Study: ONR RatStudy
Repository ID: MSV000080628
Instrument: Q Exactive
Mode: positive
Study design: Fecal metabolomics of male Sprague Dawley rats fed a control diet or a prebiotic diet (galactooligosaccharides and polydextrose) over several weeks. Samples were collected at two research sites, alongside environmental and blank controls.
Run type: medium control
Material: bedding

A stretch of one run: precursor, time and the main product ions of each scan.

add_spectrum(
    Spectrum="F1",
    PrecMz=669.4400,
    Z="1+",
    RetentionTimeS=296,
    data=[(95.0855, 0.046), (217.0814, 0.068), (293.2115, 0.040), (335.2194, 0.286), (336.2228, 0.076), (357.2021, 1.000), (358.2055, 0.195)]
)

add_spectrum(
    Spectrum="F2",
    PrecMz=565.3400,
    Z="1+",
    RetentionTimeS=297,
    data=[(81.0701, 0.390), (93.0700, 0.262), (95.0856, 0.476), (107.0856, 0.282), (109.1015, 0.437), (125.0963, 0.306), (195.0997, 0.389), (253.1054, 0.326), (335.2193, 0.497), (565.3375, 1.000)]
)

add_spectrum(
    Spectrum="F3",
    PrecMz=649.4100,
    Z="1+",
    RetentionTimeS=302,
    data=[(211.1483, 0.165), (253.1951, 0.625), (299.2002, 1.000), (315.1952, 0.121), (321.1824, 0.172), (331.1880, 0.062), (332.1912, 0.062), (333.2036, 0.866), (334.2069, 0.153), (339.1934, 0.108)]
)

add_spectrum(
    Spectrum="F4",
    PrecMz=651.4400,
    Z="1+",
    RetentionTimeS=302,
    data=[(211.1482, 0.089), (253.1950, 0.339), (254.1985, 0.081), (299.2000, 0.445), (300.2033, 0.116), (315.1952, 0.056), (333.2029, 0.079), (334.2070, 0.082), (335.2191, 1.000), (336.2224, 0.175)]
)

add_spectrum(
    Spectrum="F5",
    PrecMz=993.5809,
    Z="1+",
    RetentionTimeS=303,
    data=[(343.1644, 0.043), (359.2173, 0.050), (361.1753, 1.000), (361.2320, 0.174), (362.1781, 0.174)]
)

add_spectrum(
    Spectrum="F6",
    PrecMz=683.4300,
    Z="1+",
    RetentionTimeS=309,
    data=[(95.0856, 0.725), (109.1012, 0.738), (133.1012, 0.817), (253.1948, 0.686), (269.1899, 0.886), (271.2054, 1.000), (299.1997, 0.698), (313.1798, 0.861), (315.1942, 0.786), (333.2046, 0.742)]
)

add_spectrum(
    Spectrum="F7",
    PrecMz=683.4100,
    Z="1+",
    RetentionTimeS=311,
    data=[(81.0701, 0.780), (95.0856, 0.797), (109.1014, 0.706), (293.2108, 0.969), (299.1996, 0.675), (313.1794, 0.653), (315.1953, 0.906), (317.2101, 0.787), (363.1867, 0.948), (364.1945, 1.000)]
)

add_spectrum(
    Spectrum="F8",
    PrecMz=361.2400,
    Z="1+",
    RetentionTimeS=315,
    data=[(105.0336, 0.470), (106.0369, 0.047), (163.0755, 1.000), (164.0789, 0.159), (361.2366, 0.085)]
)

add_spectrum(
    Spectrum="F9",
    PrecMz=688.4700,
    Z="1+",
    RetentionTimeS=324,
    data=[(67.0546, 0.702), (81.0702, 0.788), (83.0858, 0.543), (89.0599, 0.676), (95.0856, 0.942), (107.0856, 0.608), (109.1014, 0.850), (293.2116, 0.635), (317.2114, 1.000), (373.1994, 0.919)]
)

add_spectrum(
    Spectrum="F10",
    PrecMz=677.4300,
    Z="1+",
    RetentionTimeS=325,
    data=[(81.0701, 0.752), (93.0701, 0.598), (95.0856, 1.000), (107.0855, 0.689), (109.1012, 0.896), (133.1013, 0.541), (187.1121, 0.607), (293.2108, 0.652), (315.1954, 0.907), (677.4266, 0.667)]
)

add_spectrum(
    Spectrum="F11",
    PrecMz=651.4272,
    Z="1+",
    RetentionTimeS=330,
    data=[(81.0701, 0.812), (95.0856, 0.754), (107.0857, 0.630), (109.1012, 0.932), (133.1013, 0.563), (253.1950, 0.606), (299.2004, 0.564), (301.2150, 0.602), (317.2100, 0.888), (335.2196, 1.000)]
)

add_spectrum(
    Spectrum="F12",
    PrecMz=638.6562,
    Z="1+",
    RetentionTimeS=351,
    data=[(309.3264, 0.407), (310.3092, 1.000), (311.3135, 0.195), (327.3375, 0.249), (328.3405, 0.067), (593.5997, 0.167), (594.6018, 0.090)]
)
